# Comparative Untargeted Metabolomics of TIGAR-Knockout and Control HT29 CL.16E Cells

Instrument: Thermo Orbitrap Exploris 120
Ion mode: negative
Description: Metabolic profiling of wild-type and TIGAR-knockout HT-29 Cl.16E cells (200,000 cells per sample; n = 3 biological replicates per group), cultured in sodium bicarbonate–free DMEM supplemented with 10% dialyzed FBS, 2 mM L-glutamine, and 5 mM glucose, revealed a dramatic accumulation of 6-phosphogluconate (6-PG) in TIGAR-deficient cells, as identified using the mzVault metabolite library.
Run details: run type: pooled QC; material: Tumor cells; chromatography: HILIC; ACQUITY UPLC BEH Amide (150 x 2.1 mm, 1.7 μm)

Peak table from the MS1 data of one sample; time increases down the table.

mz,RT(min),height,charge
148.0504,0.61,8.0e4,-
80.9652,0.62,4.5e5,-
116.9074,0.62,1.6e5,-
118.9043,0.62,1.4e5,-
80.0118,0.62,8.5e4,-
154.9987,0.62,1.6e5,-
152.9864,0.62,1.6e5,-
98.0248,0.62,1.4e5,-
95.9802,0.63,4.7e5,-
112.0152,0.63,3.4e5,-
109.0156,0.63,2.3e5,-
77.9696,0.63,2.3e5,-
119.0238,0.63,1.7e5,-
96.9601,0.63,1.4e5,-
115.0038,0.63,1.2e5,-
111.0088,0.63,1.2e5,-
96.0203,0.63,3.5e5,-
124.9914,0.63,2.8e5,-
146.0346,0.63,2.6e5,-
78.9669,0.63,1.2e5,-
145.0393,0.63,8.9e4,-
139.0073,0.63,8.3e4,-
121.0158,0.64,3.3e5,1
155.9774,0.64,2.2e5,-
101.9809,0.64,1.1e5,-
110.9580,0.64,1.3e5,-
121.0350,0.64,1.2e5,-
135.0425,0.65,4.1e5,-
124.9914,0.65,1.7e5,-
134.8946,0.66,2.0e5,-
94.9654,0.67,1.5e5,-
110.9758,0.67,4.8e5,1
80.0016,0.67,1.8e5,-
82.9609,0.67,9.0e4,-
105.9895,0.68,1.8e5,-
93.0346,0.68,1.4e5,1
109.9421,0.69,5.2e5,-
80.0017,0.69,1.4e5,-
115.0765,0.69,2.1e5,1
79.9573,0.70,3.2e5,-
105.9894,0.70,1.7e5,-
136.9914,0.71,4.5e5,1
85.9996,0.71,3.4e5,1
154.0146,0.71,1.9e5,-
137.0357,0.71,9.7e4,-
72.9931,0.71,9.7e4,-
94.9654,0.71,5.8e5,-
125.0164,0.71,5.0e5,-
87.0087,0.71,2.5e5,-
127.0133,0.71,1.6e5,1
82.9461,0.71,9.4e4,-
109.0156,0.72,1.4e5,-
95.9801,0.73,3.8e5,-
98.0248,0.73,9.1e4,-
85.0043,0.73,1.7e5,-
101.9809,0.73,1.6e5,-
79.9573,0.74,9.5e5,-
140.9863,0.74,8.4e5,-
139.9990,0.74,1.2e5,-
139.9381,0.74,9.7e5,-
87.0087,0.74,3.7e5,-
80.9166,0.74,3.4e5,-
106.9808,0.74,8.3e4,-
95.9801,0.75,5.1e5,-
112.0153,0.75,3.4e5,-
124.9715,0.75,2.6e5,-
116.9342,0.75,1.4e5,-
139.0762,0.75,4.2e5,-
85.0658,0.75,3.5e5,1
89.0428,0.75,2.8e5,-
80.0016,0.75,2.7e5,-
101.0608,0.75,2.1e5,-
98.9491,0.76,1.8e5,-
121.0157,0.77,3.0e5,-
116.0071,0.77,1.6e5,-
147.0186,0.77,1.2e5,-
85.0294,0.77,5.2e5,-
90.0098,0.77,1.3e5,-
135.9518,0.77,1.1e5,-
99.0087,0.78,5.9e5,-
135.0424,0.78,4.2e5,-
147.0122,0.79,2.2e5,-
104.0128,0.79,1.4e5,-
92.0128,0.79,1.1e5,-
95.9761,0.80,4.6e5,-
96.0203,0.80,3.6e5,-
92.0254,0.80,1.4e5,-
111.0312,0.80,8.8e4,-
107.0236,0.80,8.6e4,-
94.9654,0.81,9.7e5,-
140.9863,0.81,5.0e5,-
129.0196,0.81,6.3e5,-
154.0636,0.81,9.9e4,-
151.0070,0.82,7.2e5,1
89.0428,0.82,3.5e5,-
77.9696,0.82,2.7e5,-
117.0208,0.82,2.2e5,-
135.0425,0.82,4.4e5,-
112.0152,0.82,3.6e5,-
96.9774,0.82,3.0e5,-
